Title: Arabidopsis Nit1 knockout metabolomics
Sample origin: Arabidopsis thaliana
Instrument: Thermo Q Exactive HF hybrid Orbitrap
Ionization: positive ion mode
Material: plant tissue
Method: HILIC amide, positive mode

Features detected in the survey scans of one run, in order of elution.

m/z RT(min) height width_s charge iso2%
198.088 8.00 1.3e7 2 1 6
266.160 8.00 1.2e7 2 1 -
275.124 8.04 1.3e7 2 1 -
148.097 8.05 2.6e7 3 1 -
374.166 8.06 1.2e7 3 1 4
302.145 8.07 1.4e7 4 1 2
233.092 8.08 1.0e7 3 1 -
191.103 8.09 8.4e7 2 1 1
129.066 8.11 1.8e8 3 1 1
175.108 8.13 7.0e8 3 1 -
120.066 8.13 4.3e8 2 1 1
74.060 8.13 3.3e7 2 1 -
349.209 8.13 1.1e7 2 1 -
102.055 8.14 6.4e7 4 1 -
206.103 8.15 6.5e7 4 1 106
121.069 8.15 1.7e7 4 1 -
177.087 8.15 1.0e7 4 - -
210.076 8.16 5.7e7 3 1 1
221.096 8.16 2.9e7 3 1 4
203.114 8.17 3.2e7 3 1 -
205.119 8.17 2.6e7 4 - -
146.064 8.19 8.7e7 18 - -
233.114 8.20 4.7e7 3 1 -
244.095 8.20 2.0e7 3 1 -
90.055 8.20 1.6e7 5 - -
134.081 8.22 1.2e8 3 1 1
256.129 8.22 1.4e7 3 1 -
88.076 8.22 1.1e7 6 1 -
124.039 8.25 8.8e7 3 1 -
256.082 8.27 4.7e8 6 1 1
124.040 8.27 1.2e8 3 - -
245.161 8.27 2.0e7 5 1 -
331.150 8.27 1.4e7 3 1 -
76.039 8.28 1.3e8 2 1 1
142.098 8.28 1.2e8 3 1 -
175.108 8.29 5.4e8 3 1 1
157.097 8.29 2.4e7 3 1 -
115.087 8.29 1.8e7 3 1 -
158.081 8.29 1.4e7 2 1 -
305.135 8.31 8.5e7 3 1 2
365.106 8.31 1.4e7 7 1 -
418.156 8.32 8.6e7 3 1 3
247.129 8.32 3.3e7 3 1 1
97.029 8.32 2.3e7 1 1 -
381.080 8.32 1.1e7 7 1 8
360.150 8.33 3.1e8 4 1 3
325.113 8.33 3.6e7 3 1 3
127.039 8.33 3.0e7 3 1 -
145.050 8.33 3.0e7 3 1 -
85.029 8.33 2.3e7 3 1 -
180.087 8.33 1.7e7 4 1 -
343.124 8.33 1.4e7 4 1 3
163.060 8.33 1.3e7 3 1 -
289.092 8.33 1.0e7 4 1 -
292.133 8.36 3.8e7 4 1 4
145.050 8.36 1.4e7 3 - -
194.085 8.37 2.1e8 3 1 5
226.071 8.37 4.0e7 3 1 1
568.188 8.37 2.1e7 3 1 7
85.029 8.37 1.2e7 4 - -
162.076 8.37 5.2e7 3 1 1
124.040 8.37 1.2e7 3 - -
293.117 8.38 1.2e7 2 - -
256.129 8.40 2.0e8 3 1 1
332.156 8.40 1.5e7 4 1 4
249.108 8.40 1.1e7 5 1 -
191.103 8.42 5.2e8 4 1 1
244.130 8.42 2.4e7 3 1 -
174.076 8.42 1.9e7 3 1 -
166.053 8.43 1.4e7 4 1 5
145.145 8.44 5.8e8 2 1 -
147.076 8.44 1.4e8 2 - -
198.089 8.45 2.0e7 6 1 -
205.119 8.46 2.3e7 2 1 -
131.053 8.46 3.9e7 2 - -
104.107 8.46 1.0e7 1 - -
156.150 8.47 1.8e7 3 1 -
515.214 8.49 1.2e8 2 1 4
64.526 8.49 3.2e7 4 - -
104.107 8.49 2.2e7 2 1 -
148.074 8.49 1.5e7 2 - -
258.110 8.50 3.1e9 4 1 1
64.527 8.50 2.2e7 4 - -
247.058 8.51 1.1e7 2 - -
147.077 8.52 3.3e9 3 1 1
84.045 8.52 1.5e8 4 1 -
101.071 8.52 2.9e7 4 - -
393.127 8.52 1.1e7 2 - -
130.050 8.52 1.4e9 5 1 1
131.053 8.52 8.4e7 6 1 -
148.074 8.52 2.7e7 4 1 -
152.108 8.53 1.9e7 5 - -
61.040 8.55 1.3e7 1 - -
177.062 8.57 1.6e8 3 1 -
134.056 8.57 2.6e7 3 - -
60.045 8.57 2.0e7 2 1 -
88.039 8.57 1.5e7 2 - -
145.145 8.57 1.3e7 3 1 -
106.050 8.59 2.8e8 2 1 1
279.119 8.59 2.1e7 3 1 -
198.089 8.59 2.8e7 11 1 -
231.146 8.61 1.2e7 3 1 -
133.061 8.66 2.1e9 3 1 1
87.055 8.66 1.3e8 3 1 -
134.064 8.66 1.0e8 3 1 -
116.034 8.66 9.4e7 3 1 -
134.058 8.66 1.6e7 3 - -
74.024 8.66 1.4e7 3 - -
265.115 8.66 1.1e7 2 - -
84.045 8.67 8.8e7 2 - -
116.035 8.68 2.9e7 2 - -
148.061 8.69 2.2e9 2 1 1
84.045 8.69 1.5e8 2 1 -
102.055 8.69 7.6e7 2 1 -
151.079 8.69 4.1e7 3 1 -
286.093 8.70 4.5e7 3 1 -
113.071 8.71 1.3e7 2 1 -
131.129 8.72 1.3e7 2 - -
159.077 8.72 2.7e8 4 1 1
214.167 8.72 1.1e7 3 1 -
176.103 8.73 7.2e8 4 1 1
202.192 8.73 6.0e7 2 1 -
351.199 8.73 2.0e7 3 1 -
291.130 8.75 1.2e7 3 1 -
100.076 8.75 9.9e6 2 - -
188.176 8.76 4.0e8 2 1 -
244.202 8.77 1.3e7 2 1 -
170.093 8.77 7.0e7 3 1 -
216.064 8.77 3.1e7 3 1 -
217.155 8.77 3.0e7 2 1 -
277.188 8.78 1.2e7 2 - -
203.151 8.79 1.8e8 2 1 -
131.129 8.81 4.5e9 2 1 -
114.103 8.81 3.3e8 7 1 -
72.081 8.81 3.1e7 2 - -
132.132 8.82 2.5e8 7 1 -
132.126 8.82 6.3e7 7 1 -
485.120 8.83 3.0e7 3 1 13
60.056 8.83 1.3e7 5 - -
188.176 8.83 3.1e8 3 - -
178.036 8.83 1.4e7 4 - -
66.068 8.83 1.2e7 2 - -
131.135 8.84 3.4e7 6 - -
131.137 8.86 1.4e7 7 - -
203.151 8.87 1.9e8 3 1 -
324.247 8.87 1.3e7 7 - -
333.273 8.87 1.3e7 3 1 -
133.061 8.92 1.6e7 3 - -
146.064 8.93 3.5e7 27 - -
219.098 8.95 2.3e7 3 1 -
308.092 8.96 1.9e8 3 1 4
147.077 8.96 5.0e7 3 1 1
258.111 8.96 2.7e7 7 1 1
471.104 8.96 1.3e7 2 1 11
203.151 8.97 2.4e8 4 1 -
258.145 9.00 1.4e7 3 1 -
244.093 9.02 1.2e8 3 1 1
184.063 9.02 1.2e7 6 - -
367.140 9.05 2.6e8 4 1 2
193.132 9.06 3.0e7 5 2 -
184.074 9.07 1.9e9 6 1 1
137.064 9.07 5.3e7 3 1 1
88.039 9.07 4.0e7 2 1 -
74.024 9.07 1.2e7 2 1 -
134.045 9.08 4.6e8 4 1 1
116.034 9.08 2.8e7 3 1 -
88.039 9.08 4.1e7 2 1 -
135.048 9.08 2.1e7 4 - -
188.176 9.09 7.3e7 3 1 -
147.077 9.09 4.3e7 2 1 -
179.129 9.10 5.7e7 3 2 -
357.250 9.10 4.6e7 3 1 2
185.129 9.11 1.3e7 3 2 -
369.250 9.11 1.2e7 3 1 -
309.130 9.12 6.2e8 5 1 2
147.077 9.12 4.0e7 1 - -
291.119 9.12 2.6e7 5 1 -
130.050 9.12 2.3e7 1 - -
116.034 9.12 1.7e7 4 - -
304.151 9.12 1.2e7 3 1 -
314.195 9.12 2.1e7 2 1 -
321.130 9.12 1.2e7 3 1 -
131.129 9.13 1.5e9 3 1 -
114.103 9.13 9.8e7 3 1 -
132.133 9.13 7.7e7 3 1 -
132.126 9.13 2.1e7 2 1 -
147.077 9.14 4.0e7 9 - -
130.050 9.15 2.3e7 10 - -
175.144 9.15 3.9e8 2 1 -
189.136 9.16 3.7e8 2 1 -
174.076 9.16 4.9e7 5 1 1
130.086 9.17 1.8e7 2 1 -
189.160 9.18 1.5e9 3 1 -
190.157 9.18 1.0e7 3 - -
246.182 9.21 1.2e8 2 1 1
123.594 9.21 1.9e7 2 - -
295.114 9.21 7.6e7 10 1 -
277.103 9.21 1.3e7 7 1 -
261.145 9.23 3.4e7 3 1 -
300.119 9.23 3.0e7 3 1 2
